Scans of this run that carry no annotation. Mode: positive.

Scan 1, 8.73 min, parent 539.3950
200.0452   0.05; 211.0589   0.04; 212.1708   0.06; 231.1732   0.04; 294.9364   0.04; 312.2465   0.05; 332.1871   0.07; 403.2180   0.07; 404.9184   0.05; 416.4823   0.04; 436.8685   0.05; 466.3195   0.05; 499.8811   0.04; 510.3483   0.08; 521.4146   0.05; 525.2758   0.04; 536.3544   0.06; 539.3927   1.00

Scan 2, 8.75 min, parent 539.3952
189.0249   0.07; 195.1125   0.08; 199.1420   0.09; 217.1331   0.07; 249.1517   0.09; 266.2453   0.11; 280.2607   0.12; 314.2658   0.09; 336.9248   0.10; 360.3314   0.07; 405.2216   0.08; 474.7888   0.09; 490.3359   0.07; 505.1712   0.07; 520.4001   0.07; 537.3812   0.10; 537.8566   0.07; 539.3883   1.00

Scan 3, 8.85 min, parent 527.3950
175.1540   0.18; 184.8858   0.18; 237.2231   0.18; 344.6920   0.21; 357.2762   0.18; 390.3075   0.19; 460.3704   0.18; 473.4225   0.24; 490.4701   0.28; 494.3094   0.21; 503.3555   0.21; 509.4760   0.33; 524.3658   0.18; 525.1185   0.21; 525.3233   0.26; 525.3972   0.28; 525.6290   0.25; 527.3924   1.00

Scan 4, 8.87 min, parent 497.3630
158.9642   0.21; 169.8626   0.21; 193.1166   0.17; 195.1048   0.21; 209.1176   0.20; 226.9507   1.00; 249.1369   0.21; 294.9298   0.42; 310.3154   0.25; 340.2416   0.20; 355.2668   0.25; 356.2577   0.41; 357.2752   0.25; 362.9196   0.19; 382.3027   0.17; 428.3040   0.20; 457.3760   0.45; 494.3389   0.23

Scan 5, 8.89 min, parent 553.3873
102.0618   0.05; 195.9812   0.04; 231.0913   0.04; 243.1846   0.04; 261.0115   0.05; 288.2746   0.04; 353.8368   0.05; 417.2905   0.05; 528.6608   0.04; 529.5123   0.04; 542.8868   0.04; 550.3461   0.04; 550.6197   0.05; 550.7022   0.04; 551.4045   0.05; 551.6916   0.04; 551.7477   0.04; 553.3793   1.00

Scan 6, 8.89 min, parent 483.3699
151.0694   0.08; 218.9233   0.14; 273.1663   0.13; 289.8719   0.06; 341.2624   0.10; 372.1663   0.10; 372.7002   0.07; 383.2705   0.07; 384.2619   0.08; 399.1434   0.12; 406.2046   0.11; 431.4932   0.14; 460.4963   0.08; 465.3524   0.14; 478.1742   0.12; 479.5723   0.08; 481.3696   0.08; 483.3651   1.00

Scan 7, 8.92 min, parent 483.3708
169.0385   0.22; 201.0626   0.22; 242.2514   0.23; 250.0170   0.10; 251.2679   0.17; 381.3298   0.17; 385.3319   0.20; 395.1692   0.21; 415.2684   0.08; 439.3344   0.20; 465.2539   0.17; 477.4218   0.06; 480.1349   0.11; 481.3563   0.52; 481.5359   0.09; 483.3653   1.00

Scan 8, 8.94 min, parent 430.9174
158.9678   0.10; 200.1440   0.14; 225.1696   0.17; 225.2264   0.14; 226.9508   1.00; 226.9802   0.11; 227.9487   0.16; 229.2467   0.09; 273.2523   0.16; 294.9419   0.14; 329.2736   0.13; 362.9248   0.10; 411.3603   0.09; 414.3691   0.15; 417.3564   0.11; 428.3044   0.11; 429.3056   0.11; 429.3757   0.10

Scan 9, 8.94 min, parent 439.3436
297.2347   0.17; 307.0912   0.69; 311.2979   0.63; 311.3225   0.33; 323.0372   0.40; 333.4146   0.27; 339.2394   0.53; 359.9777   0.24; 421.3551   1.00; 422.3645   0.41; 437.3308   0.48

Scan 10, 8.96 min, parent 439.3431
179.1426   0.14; 216.8198   0.08; 270.9700   0.12; 304.8729   0.12; 339.2431   0.13; 339.3348   0.12; 356.7668   0.13; 369.2079   0.12; 369.2691   0.07; 419.8273   0.16; 422.3391   0.15; 437.2259   0.13; 439.3417   1.00

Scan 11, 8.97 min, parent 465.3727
164.0784   0.15; 226.9493   0.12; 257.9816   0.10; 282.7424   0.12; 294.7789   0.12; 304.2407   0.10; 353.9079   0.13; 418.2709   0.10; 423.3192   0.13; 425.2441   0.16; 428.2827   0.12; 447.4032   0.19; 448.3704   0.10; 451.3508   0.12; 462.3935   0.11; 463.2124   0.10; 463.3493   0.10; 465.3662   1.00

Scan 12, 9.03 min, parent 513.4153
226.9893   0.03; 271.0756   0.04; 299.2595   0.03; 321.0837   0.03; 341.6753   0.03; 378.8977   0.03; 390.0669   0.04; 425.8653   0.03; 446.8936   0.03; 469.4286   0.03; 492.4383   0.03; 509.8636   0.03; 510.3501   0.06; 510.6774   0.04; 510.8434   0.04; 511.3903   0.13; 511.8250   0.05; 513.4130   1.00

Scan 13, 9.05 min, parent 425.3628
156.9474   0.03; 176.7818   0.03; 202.0144   0.04; 215.0441   0.03; 216.0113   0.03; 243.9389   0.03; 287.1532   0.03; 288.7203   0.03; 290.0814   0.03; 295.7085   0.03; 300.2919   0.04; 345.9398   0.03; 370.9762   0.04; 378.8107   0.03; 390.3167   0.03; 408.1396   0.03; 410.7776   0.03; 425.3579   1.00

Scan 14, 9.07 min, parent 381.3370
136.9451   0.08; 147.9447   0.09; 158.9590   0.14; 165.0897   0.04; 204.1762   0.06; 227.9585   0.10; 243.0824   0.17; 262.8316   0.13; 321.3470   0.08; 337.9030   0.05; 379.2030   0.08; 379.2999   0.08; 381.3336   1.00

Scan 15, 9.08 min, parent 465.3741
158.9665   0.54; 173.0942   0.48; 192.8813   0.46; 226.9379   0.48; 227.9645   0.59; 229.0325   0.40; 243.7251   0.37; 251.1512   0.51; 271.0324   0.38; 327.2285   0.52; 349.3251   0.48; 352.1878   0.46; 426.3286   1.00; 439.4514   0.36; 440.0023   0.44; 447.4061   0.35; 460.2745   0.49; 463.3510   0.70

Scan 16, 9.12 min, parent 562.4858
78.1090   0.10; 137.0539   0.11; 226.9497   0.18; 234.8536   0.10; 294.2888   0.14; 357.2804   0.11; 359.8961   0.10; 362.9189   0.11; 369.2254   0.11; 447.3117   0.11; 452.2419   0.14; 493.3192   0.10; 528.1744   0.12; 559.3831   0.23; 559.4927   0.14; 560.3958   0.36; 560.8934   0.31; 562.4789   1.00

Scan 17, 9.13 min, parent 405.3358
207.0856   0.05; 220.9879   0.05; 268.9539   0.10; 270.9683   0.06; 300.8671   0.10; 303.1499   0.08; 305.1632   0.09; 307.6961   0.10; 337.1149   0.10; 361.0032   0.05; 365.7115   0.02; 367.3347   0.07; 378.4651   0.07; 389.2548   0.14; 403.2000   0.07; 403.3159   0.08; 405.3310   1.00

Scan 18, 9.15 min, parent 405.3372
132.9876   0.50; 200.8681   0.39; 226.9530   1.00; 284.2642   0.41; 305.1305   0.46; 314.1063   0.44; 337.1170   0.67; 339.1006   0.37; 344.2069   0.45; 359.0981   0.49; 369.7325   0.71; 403.3141   0.41; 403.3580   0.49

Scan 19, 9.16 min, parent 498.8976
158.9624   0.20; 226.9512   1.00; 228.1960   0.25; 247.1709   0.15; 294.9330   0.14; 296.9497   0.09; 297.8181   0.11; 313.0067   0.10; 352.8943   0.15; 360.9108   0.12; 362.9263   0.23; 386.8574   0.19; 421.3054   0.11; 460.3303   0.09; 476.4181   0.09; 493.2329   0.09; 497.2591   0.12; 497.3735   0.11

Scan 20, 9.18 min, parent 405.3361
85.9421   0.04; 199.1422   0.24; 200.9438   0.28; 228.2346   0.28; 241.2916   0.20; 268.9944   0.28; 269.9484   0.20; 306.0587   0.28; 337.1016   0.19; 348.2056   0.23; 365.1420   0.28; 403.3282   0.33; 405.3313   1.00

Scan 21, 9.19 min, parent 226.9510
90.9758   0.36; 158.9609   1.00; 177.1722   0.24; 186.0905   0.34; 197.1178   0.22; 211.1638   0.40; 225.1224   0.29

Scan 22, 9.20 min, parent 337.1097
111.1159   0.16; 141.1829   0.06; 200.9506   0.08; 236.0535   0.07; 271.9648   0.10; 295.7515   0.05; 296.8067   0.11; 321.3197   0.07; 335.1817   0.12; 335.2278   0.07; 337.1060   1.00

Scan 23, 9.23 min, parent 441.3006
226.9471   0.18; 262.8673   0.24; 333.9089   0.09; 337.2999   0.18; 371.1731   0.14; 409.4167   0.22; 412.4387   0.20; 424.4531   0.09; 432.9546   0.16; 435.9374   0.03; 437.9011   0.15; 438.4927   0.25; 439.5126   0.14; 441.2959   1.00

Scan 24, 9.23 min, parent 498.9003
90.9775   0.18; 102.0559   0.14; 103.1021   0.14; 122.0952   0.14; 226.9526   1.00; 227.2050   0.16; 227.9707   0.12; 286.2645   0.19; 294.9413   0.26; 320.8622   0.12; 336.2005   0.20; 362.9240   0.30; 364.9197   0.13; 364.9309   0.16; 381.2735   0.15; 430.9070   0.14; 497.3037   0.18; 497.3493   0.24

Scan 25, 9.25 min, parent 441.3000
105.0695   0.21; 117.8917   0.16; 184.8861   0.15; 226.9588   0.21; 266.2824   0.11; 290.7196   0.34; 304.3380   0.24; 344.9084   0.04; 434.4129   0.19; 438.3711   0.04; 439.2842   0.25; 439.4991   0.24; 441.2964   1.00

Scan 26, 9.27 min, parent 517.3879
119.0877   0.25; 226.9544   0.44; 233.1141   0.31; 234.1209   0.25; 263.1548   0.31; 309.1101   0.23; 311.9335   0.30; 338.2324   0.33; 379.9088   0.23; 381.2872   0.26; 420.9785   0.23; 447.9157   0.22; 472.3127   0.29; 479.3242   0.22; 514.4119   0.28; 515.3572   0.45; 515.4004   0.54; 517.3854   1.00

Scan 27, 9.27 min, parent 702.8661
158.9719   0.18; 226.9520   1.00; 228.9603   0.18; 229.1952   0.17; 363.9132   0.20; 430.9099   0.65; 563.8617   0.17; 566.8830   0.46; 634.8789   0.22; 655.0523   0.20; 661.5787   0.21; 670.7432   0.17; 686.3224   0.23; 699.4721   0.19; 699.4897   0.22; 699.5544   0.27; 700.7258   0.17; 700.8734   0.20

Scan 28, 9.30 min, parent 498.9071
90.9747   0.22; 156.9478   0.13; 217.2598   0.10; 225.2261   0.09; 226.9512   1.00; 227.9605   0.17; 250.2373   0.12; 252.1268   0.10; 263.1285   0.10; 269.1777   0.11; 294.9354   0.22; 303.9910   0.12; 362.9290   0.32; 380.3821   0.11; 431.4025   0.12; 440.2862   0.10; 497.2987   0.10; 497.3779   0.12

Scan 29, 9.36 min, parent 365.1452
84.9616   0.20; 158.9638   1.00; 160.9652   0.20; 212.1996   0.21; 219.2681   0.13; 226.9514   0.62; 232.8556   0.15; 250.8958   0.19; 252.8828   0.15; 281.2252   0.21; 300.1995   0.20; 303.2349   0.14; 349.3510   0.18; 361.2017   0.19; 362.2313   0.14; 363.1524   0.17; 363.2413   0.19; 363.3508   0.15

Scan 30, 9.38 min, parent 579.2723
77.8768   0.19; 142.9359   0.14; 164.9202   1.00; 166.9168   0.38; 210.9234   0.28; 212.9286   0.26; 226.9565   0.17; 234.7402   0.13; 272.1944   0.20; 293.1385   0.15; 306.8825   0.15; 307.9154   0.17; 312.2438   0.15; 511.2857   0.17; 576.0511   0.18; 576.4142   0.18; 576.4944   0.28; 576.8818   0.15

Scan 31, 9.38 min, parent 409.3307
203.9778   0.06; 226.9460   0.09; 249.1247   0.10; 250.1814   0.03; 255.2151   0.09; 270.1689   0.02; 324.9257   0.09; 351.1736   0.08; 369.2016   0.09; 400.2191   0.10; 403.8227   0.09; 407.3420   0.08; 409.3298   1.00

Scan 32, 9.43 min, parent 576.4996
142.9422   0.08; 151.1719   0.08; 164.9192   1.00; 182.9396   0.09; 210.9262   0.22; 226.9403   0.07; 275.1364   0.08; 344.9410   0.07; 365.1341   0.09; 370.9762   0.09; 472.7700   0.11; 506.3663   0.08; 553.3795   0.07; 573.3903   0.12; 573.4380   0.08; 574.0005   0.10; 574.5021   0.08; 576.4941   0.49

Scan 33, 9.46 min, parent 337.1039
107.0842   0.11; 107.9427   0.08; 149.1352   0.07; 154.8201   0.10; 154.8374   0.04; 165.1581   0.10; 184.8773   0.08; 212.1959   0.10; 252.2491   0.10; 267.1559   0.10; 303.3204   0.03; 317.2096   0.11; 320.1907   0.11; 321.3207   0.09; 323.3289   0.12; 335.1377   0.08; 337.1045   1.00

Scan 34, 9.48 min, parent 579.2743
164.9208   1.00; 166.9237   0.16; 182.9320   0.16; 210.9244   0.32; 212.9336   0.21; 239.7947   0.18; 298.6769   0.18; 320.7190   0.19; 493.6964   0.16; 501.8358   0.16; 511.2766   0.28; 563.4822   0.16; 563.5122   0.16; 576.0585   0.26; 576.3711   0.20; 576.7061   0.22; 577.4977   0.19; 579.2690   0.24

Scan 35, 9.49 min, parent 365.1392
158.9598   0.11; 161.8045   0.06; 180.1883   0.05; 207.0987   0.05; 226.9511   0.14; 253.8424   0.05; 253.9915   0.05; 261.0403   0.06; 272.2229   0.04; 294.9279   0.06; 318.0655   0.05; 329.2620   0.04; 335.7110   0.07; 337.7892   0.05; 342.1600   0.06; 345.2373   0.08; 363.2469   0.06; 365.1366   1.00

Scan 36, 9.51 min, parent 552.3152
93.0735   0.12; 109.9100   0.14; 121.9145   0.16; 141.9019   0.14; 142.9372   0.60; 144.9337   0.27; 149.1281   0.15; 262.2472   0.14; 346.9808   0.14; 415.1579   0.13; 481.9716   0.12; 511.2804   1.00; 512.2789   0.27; 513.2746   0.19; 529.2840   0.43; 531.3127   0.12; 549.4648   0.20; 550.6211   0.17

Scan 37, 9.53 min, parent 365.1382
90.9773   0.05; 93.9224   0.05; 111.1322   0.05; 124.9462   0.05; 130.1065   0.06; 158.9606   0.10; 169.0901   0.05; 226.9480   0.19; 227.9583   0.05; 236.9584   0.05; 239.0463   0.04; 249.9727   0.05; 274.1144   0.04; 303.1480   0.05; 317.8738   0.04; 363.1977   0.04; 363.2330   0.07; 365.1347   1.00

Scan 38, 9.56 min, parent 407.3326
224.0867   0.71; 226.9471   0.87; 238.9145   0.33; 248.1451   0.47; 249.2122   0.84; 269.9590   0.53; 289.2762   0.56; 294.1646   0.55; 301.2387   0.42; 337.1098   0.42; 339.2400   0.64; 405.0587   0.36; 405.2734   1.00; 405.3219   0.69

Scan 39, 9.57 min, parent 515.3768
142.9353   0.10; 144.9363   0.10; 160.0220   0.10; 207.1072   0.09; 260.1631   0.09; 287.1595   0.20; 288.1596   0.10; 308.8929   0.11; 378.8810   0.08; 378.9158   0.08; 482.7985   0.10; 486.7996   0.08; 492.9271   0.08; 503.2055   0.10; 512.2875   0.08; 512.6657   0.11; 513.2778   0.18; 515.3708   1.00

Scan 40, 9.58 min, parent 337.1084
253.1737   0.08; 257.2148   0.05; 268.2508   0.14; 303.3213   0.11; 321.3073   0.15; 331.0593   0.07; 334.9310   0.09; 335.1824   0.15; 337.1044   1.00

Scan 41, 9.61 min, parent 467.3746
174.9818   0.13; 188.9868   0.11; 213.9629   0.11; 226.9495   0.13; 397.1534   0.06; 421.4925   0.03; 439.0544   0.12; 448.3701   0.10; 453.3145   0.07; 458.4268   0.04; 464.2192   0.08; 465.3672   0.18; 465.7170   0.06; 467.3688   1.00

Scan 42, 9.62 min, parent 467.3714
81.9328   0.13; 189.1706   0.09; 226.9531   0.16; 431.9322   0.10; 465.3658   0.22; 465.3968   0.14; 467.3679   1.00

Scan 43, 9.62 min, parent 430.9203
90.9794   0.09; 158.9669   0.09; 202.2131   0.09; 205.9378   0.11; 226.9514   1.00; 227.9527   0.16; 228.9484   0.08; 238.2781   0.07; 280.2717   0.07; 295.1724   0.07; 313.2745   0.10; 362.9279   0.11; 365.1298   0.07; 365.2076   0.07; 368.3065   0.08; 428.2586   0.08; 429.3161   0.08; 429.3630   0.07

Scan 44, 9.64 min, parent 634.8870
90.9834   0.45; 158.9633   0.90; 226.9520   0.72; 308.2231   0.35; 362.9294   0.56; 388.2810   0.39; 396.8897   0.35; 430.9145   1.00; 498.9055   0.92; 563.3629   0.37; 566.6699   0.37; 566.8900   0.58; 591.0668   0.35; 609.7597   0.35; 611.0537   0.35; 632.4376   0.60; 632.5305   0.37; 633.0848   0.40

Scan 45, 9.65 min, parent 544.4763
178.9916   0.31; 200.9562   0.28; 265.0994   0.07; 268.2587   0.33; 268.9665   0.34; 291.1962   0.27; 356.9075   0.24; 431.9294   0.15; 445.9146   0.22; 456.8708   0.18; 466.9574   0.24; 468.3691   0.21; 501.2632   0.43; 512.4564   0.14; 541.3691   0.23; 541.4294   0.19; 541.4618   0.18; 544.4689   1.00

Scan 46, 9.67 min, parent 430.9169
145.9282   0.10; 158.9619   0.12; 205.9725   0.10; 217.9621   0.10; 226.9526   1.00; 226.9985   0.10; 227.9537   0.09; 228.9488   0.10; 233.1571   0.11; 275.1181   0.12; 310.3194   0.14; 344.9281   0.09; 362.9195   0.14; 365.1323   0.09; 365.2121   0.09; 373.2127   0.10; 391.1056   0.14; 429.3756   0.14

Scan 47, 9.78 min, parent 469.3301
189.0088   0.16; 200.8650   0.17; 218.9291   0.23; 245.2405   0.16; 329.1628   0.41; 336.9338   0.20; 350.1548   0.14; 377.6887   0.13; 453.7090   0.12; 464.2109   0.22; 466.1985   0.21; 467.1788   0.11; 467.3595   0.14; 467.7210   0.08; 469.3275   1.00

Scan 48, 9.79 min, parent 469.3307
126.8894   0.17; 202.9098   0.14; 240.2265   0.15; 265.9611   0.18; 301.3386   0.19; 315.9855   0.17; 329.1710   0.40; 330.1766   0.13; 337.1131   0.17; 385.1717   0.18; 400.2378   0.26; 409.8231   0.13; 446.4299   0.17; 464.4729   0.15; 467.3513   0.16; 467.4001   0.20; 467.7989   0.20; 469.3275   1.00

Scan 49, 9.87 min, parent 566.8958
89.9925   0.13; 142.8526   0.11; 200.0935   0.08; 207.0994   0.10; 213.2510   0.09; 226.9527   1.00; 277.1819   0.10; 294.9416   0.08; 296.9503   0.08; 350.2677   0.11; 362.9268   0.66; 430.9105   0.51; 431.9040   0.12; 498.9140   0.17; 564.4049   0.09; 564.4177   0.14; 565.3555   0.11; 566.9014   0.08

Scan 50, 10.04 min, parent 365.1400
226.9523   0.33; 227.2614   0.05; 227.9490   0.16; 291.1708   0.04; 324.0350   0.03; 333.2064   0.17; 339.1584   0.14; 339.3160   0.14; 347.2369   0.16; 365.1362   1.00

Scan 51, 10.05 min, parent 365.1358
158.9639   0.22; 186.0081   0.26; 247.7874   0.08; 283.8814   0.32; 365.1339   1.00

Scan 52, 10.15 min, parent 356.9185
209.8695   0.32; 212.8557   0.45; 216.0824   0.53; 223.0954   0.48; 281.1455   0.40; 288.9254   1.00; 306.2234   0.41; 333.9236   0.52; 335.1104   0.33; 349.8466   0.32

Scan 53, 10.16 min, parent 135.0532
90.9226   0.45; 115.9652   0.33; 116.9689   0.43; 117.9587   0.42; 121.0858   0.33; 121.9920   0.38; 135.0524   1.00

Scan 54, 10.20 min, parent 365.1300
154.0935   0.12; 172.8457   0.08; 197.9227   0.10; 209.8146   0.10; 214.9193   0.11; 225.0023   0.13; 226.9487   0.23; 232.1245   0.11; 240.8318   0.12; 251.0978   0.13; 253.0918   0.13; 294.9672   0.11; 325.8764   0.06; 326.9732   0.11; 362.9176   0.04; 363.1717   0.07; 365.1337   1.00

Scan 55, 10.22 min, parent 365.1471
79.1114   0.52; 151.0826   0.62; 190.8918   1.00; 206.9311   0.71; 226.9478   0.60; 298.8888   0.64; 300.8672   0.45; 300.9224   0.67; 303.1535   0.33; 311.2677   0.74; 318.0285   0.47; 333.9687   0.64; 340.8822   0.52; 344.9512   0.60; 353.2402   0.36; 362.2524   0.71; 363.2455   0.84

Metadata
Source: Homo sapiens
Instrument: maXis
Extract: ethanol-water (1:1)
Method: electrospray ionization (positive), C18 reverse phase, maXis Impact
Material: skin swab
Clinical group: healthy
Project: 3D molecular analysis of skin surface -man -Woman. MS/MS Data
